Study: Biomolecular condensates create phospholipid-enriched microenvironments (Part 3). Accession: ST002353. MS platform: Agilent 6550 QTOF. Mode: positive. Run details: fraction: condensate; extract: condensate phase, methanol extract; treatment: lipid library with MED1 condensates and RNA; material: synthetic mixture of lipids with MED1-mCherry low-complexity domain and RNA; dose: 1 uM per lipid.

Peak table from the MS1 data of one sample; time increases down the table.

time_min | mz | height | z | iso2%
18.07 | 740.063 | 3.4e3 | - | -
18.07 | 217.105 | 3.4e3 | - | -
18.07 | 205.046 | 3.3e3 | - | -
18.07 | 328.254 | 2.5e3 | - | -
18.07 | 141.112 | 2.2e3 | - | -
18.07 | 567.015 | 2.0e3 | - | -
18.09 | 395.042 | 1.5e4 | - | -
18.09 | 717.080 | 1.4e4 | - | -
18.09 | 313.273 | 3.8e3 | - | -
18.09 | 304.965 | 3.7e3 | - | -
18.09 | 220.934 | 3.2e3 | - | -
18.09 | 636.942 | 1.9e3 | - | -
18.10 | 351.002 | 2.9e4 | - | -
18.10 | 241.004 | 1.8e4 | - | -
18.10 | 284.994 | 1.2e4 | - | -
18.10 | 159.001 | 1.1e4 | - | -
18.10 | 153.063 | 6.5e3 | - | -
18.10 | 449.000 | 4.6e3 | - | -
18.10 | 515.008 | 3.5e3 | - | -
18.10 | 336.078 | 2.5e3 | - | -
18.10 | 435.034 | 2.0e3 | - | -
18.12 | 433.005 | 1.0e4 | - | -
18.12 | 463.029 | 5.4e3 | - | -
18.12 | 305.246 | 4.7e3 | - | -
18.14 | 425.289 | 1.5e4 | - | -
18.14 | 184.968 | 6.2e3 | - | -
18.14 | 374.063 | 5.9e3 | - | -
18.14 | 718.082 | 4.0e3 | - | -
18.14 | 300.939 | 3.3e3 | - | -
18.14 | 185.156 | 3.3e3 | - | -
18.14 | 361.047 | 3.2e3 | - | -
18.14 | 122.072 | 3.2e3 | - | -
18.14 | 254.982 | 2.7e3 | - | -
18.14 | 326.938 | 2.4e3 | - | -
18.14 | 199.096 | 2.0e3 | - | -
18.15 | 403.008 | 1.7e4 | 1 | -
18.15 | 154.975 | 5.6e3 | - | -
18.15 | 281.137 | 5.5e3 | - | -
18.15 | 404.923 | 3.0e3 | - | -
18.15 | 361.198 | 2.8e3 | - | -
18.15 | 398.164 | 2.4e3 | - | -
18.15 | 361.021 | 2.2e3 | - | -
18.15 | 106.997 | 2.2e3 | - | -
18.17 | 140.959 | 1.3e4 | - | -
18.17 | 120.987 | 8.2e3 | - | -
18.17 | 167.079 | 5.5e3 | - | -
18.17 | 753.078 | 3.4e3 | - | -
18.17 | 280.207 | 3.4e3 | - | -
18.19 | 240.918 | 6.5e3 | - | -
18.19 | 711.408 | 3.4e3 | - | -
18.19 | 493.040 | 3.1e3 | - | -
18.19 | 331.221 | 2.7e3 | - | -
18.19 | 199.134 | 2.5e3 | - | -
18.19 | 285.132 | 2.5e3 | - | -
18.19 | 193.122 | 2.2e3 | - | -
18.20 | 332.185 | 1.1e4 | - | -
18.20 | 217.106 | 3.6e3 | - | -
18.20 | 323.007 | 3.1e3 | - | -
18.20 | 261.221 | 2.8e3 | - | -
18.20 | 346.172 | 2.6e3 | - | -
18.20 | 270.144 | 2.0e3 | - | -
18.22 | 477.045 | 7.0e3 | - | -
18.22 | 366.998 | 5.5e3 | - | -
18.22 | 295.152 | 4.6e3 | - | -
18.22 | 273.175 | 3.2e3 | - | -
18.22 | 219.936 | 2.8e3 | - | -
18.22 | 222.962 | 2.6e3 | - | -
18.22 | 345.122 | 2.5e3 | - | -
18.22 | 479.163 | 2.4e3 | - | -
18.22 | 396.045 | 2.2e3 | - | -
18.22 | 308.226 | 2.0e3 | - | -
18.23 | 300.166 | 1.7e4 | - | -
18.23 | 761.044 | 7.2e3 | - | -
18.23 | 341.273 | 4.1e3 | - | -
18.23 | 339.155 | 4.0e3 | - | -
18.23 | 352.006 | 3.1e3 | - | -
18.23 | 239.089 | 2.9e3 | - | -
18.23 | 254.147 | 2.3e3 | - | -
18.23 | 354.283 | 2.1e3 | - | -
18.23 | 210.156 | 2.1e3 | - | -
18.23 | 257.075 | 2.0e3 | - | -
18.23 | 183.970 | 2.0e3 | - | -
18.23 | 415.245 | 1.9e3 | - | -
18.25 | 313.064 | 5.4e3 | - | -
18.25 | 455.063 | 4.0e3 | - | -
18.25 | 286.207 | 3.4e3 | - | -
18.25 | 65.018 | 3.4e3 | - | -
18.25 | 363.252 | 3.2e3 | - | -
18.25 | 195.065 | 2.8e3 | - | -
18.25 | 198.984 | 2.6e3 | - | -
18.25 | 278.266 | 2.5e3 | - | -
18.25 | 411.360 | 2.0e3 | - | -
18.27 | 244.934 | 1.0e4 | - | -
18.27 | 397.160 | 1.0e4 | - | -
18.27 | 140.068 | 6.3e3 | - | -
18.27 | 289.248 | 4.0e3 | - | -
18.27 | 232.156 | 3.6e3 | - | -
18.27 | 341.020 | 3.2e3 | - | -
18.27 | 344.223 | 2.3e3 | - | -
18.27 | 319.152 | 2.3e3 | - | -
18.29 | 177.014 | 2.3e4 | - | -
18.29 | 187.999 | 1.4e4 | - | -
18.29 | 365.094 | 1.3e4 | - | -
18.29 | 345.167 | 1.1e4 | - | -
18.29 | 265.142 | 4.3e3 | - | -
18.29 | 148.999 | 2.8e3 | - | -
18.29 | 559.048 | 2.7e3 | - | -
18.29 | 231.096 | 2.6e3 | - | -
18.29 | 266.915 | 2.6e3 | - | -
18.29 | 162.941 | 2.4e3 | - | -
18.29 | 353.171 | 2.3e3 | - | -
18.29 | 273.109 | 2.0e3 | - | -
18.29 | 268.162 | 1.8e3 | - | -
18.29 | 341.308 | 1.6e3 | - | -
18.30 | 381.165 | 1.7e4 | - | -
18.30 | 289.141 | 9.5e3 | - | -
18.30 | 232.952 | 6.5e3 | - | -
18.30 | 259.016 | 6.0e3 | - | -
18.30 | 313.144 | 3.7e3 | - | -
18.30 | 292.919 | 2.9e3 | - | -
18.30 | 373.269 | 2.2e3 | - | -
18.30 | 343.295 | 2.2e3 | - | -
18.30 | 107.049 | 2.2e3 | - | -
18.32 | 355.150 | 1.9e4 | - | -
18.32 | 419.241 | 6.4e3 | - | -
18.32 | 144.985 | 4.6e3 | - | -
18.32 | 393.297 | 3.9e3 | - | -
18.32 | 259.197 | 3.8e3 | - | -
18.32 | 331.261 | 2.2e3 | - | -
18.34 | 373.060 | 3.8e4 | - | -
18.34 | 263.163 | 4.3e3 | - | -
18.34 | 253.106 | 2.9e3 | - | -
18.35 | 352.081 | 1.0e4 | - | -
18.35 | 176.139 | 8.9e3 | - | -
18.35 | 233.078 | 8.4e3 | - | -
18.35 | 291.193 | 8.0e3 | - | -
18.35 | 235.132 | 6.7e3 | - | -
18.35 | 576.973 | 4.4e3 | - | -
18.35 | 208.170 | 2.9e3 | - | -
18.35 | 300.222 | 2.6e3 | - | -
18.37 | 301.142 | 3.4e4 | - | -
18.37 | 285.206 | 1.2e4 | - | -
18.37 | 387.075 | 6.2e3 | - | -
18.37 | 687.132 | 5.9e3 | - | -
18.37 | 263.198 | 5.1e3 | - | -
18.37 | 189.000 | 3.1e3 | - | -
18.37 | 278.261 | 2.6e3 | - | -
18.37 | 275.199 | 2.5e3 | - | -
18.38 | 81.031 | 1.2e4 | - | -
18.38 | 679.418 | 1.1e4 | - | -
18.38 | 297.240 | 9.2e3 | - | -
18.38 | 339.066 | 5.9e3 | - | -
18.38 | 709.114 | 5.2e3 | - | -
18.38 | 365.135 | 4.8e3 | - | -
18.38 | 319.224 | 4.0e3 | - | -
18.38 | 336.927 | 3.4e3 | - | -
18.38 | 127.077 | 2.6e3 | - | -
18.38 | 123.081 | 2.5e3 | - | -
18.38 | 181.085 | 2.5e3 | - | -
18.38 | 286.237 | 2.1e3 | - | -
18.38 | 370.171 | 1.9e3 | - | -
18.40 | 426.292 | 4.2e3 | - | -
18.40 | 229.179 | 4.1e3 | - | -
18.40 | 287.197 | 4.0e3 | - | -
18.40 | 275.164 | 3.5e3 | - | -
18.40 | 227.128 | 3.4e3 | - | -
18.40 | 341.240 | 3.2e3 | - | -
18.40 | 923.013 | 3.2e3 | - | -
18.40 | 474.268 | 3.0e3 | - | -
18.40 | 241.145 | 2.7e3 | - | -
18.40 | 285.131 | 2.6e3 | - | -
18.40 | 230.176 | 2.5e3 | - | -
18.42 | 302.147 | 8.5e3 | - | -
18.42 | 251.127 | 5.2e3 | - | -
18.42 | 261.145 | 3.9e3 | - | -
18.42 | 327.289 | 3.2e3 | - | -
18.42 | 280.202 | 2.7e3 | - | -
18.42 | 155.107 | 2.6e3 | - | -
18.42 | 382.886 | 2.4e3 | - | -
18.42 | 314.199 | 1.9e3 | - | -
18.43 | 218.937 | 2.2e4 | - | -
18.43 | 335.128 | 5.6e3 | - | -
18.43 | 300.885 | 5.6e3 | - | -
18.43 | 731.096 | 4.4e3 | - | -
18.43 | 449.338 | 2.8e3 | - | -
18.43 | 243.937 | 2.7e3 | - | -
18.43 | 397.267 | 2.3e3 | - | -
18.43 | 270.143 | 2.2e3 | - | -
18.43 | 308.187 | 1.8e3 | - | -
18.45 | 341.274 | 4.6e3 | - | -
18.45 | 287.234 | 4.3e3 | - | -
18.45 | 357.274 | 4.3e3 | - | -
18.45 | 217.105 | 3.9e3 | - | -
18.45 | 281.209 | 3.9e3 | - | -
18.45 | 361.161 | 2.5e3 | - | -
18.45 | 554.991 | 2.3e3 | - | -
18.45 | 387.285 | 1.8e3 | - | -
18.47 | 715.489 | 8.6e3 | - | -
18.47 | 257.114 | 3.4e3 | - | -
18.47 | 303.228 | 2.8e3 | - | -
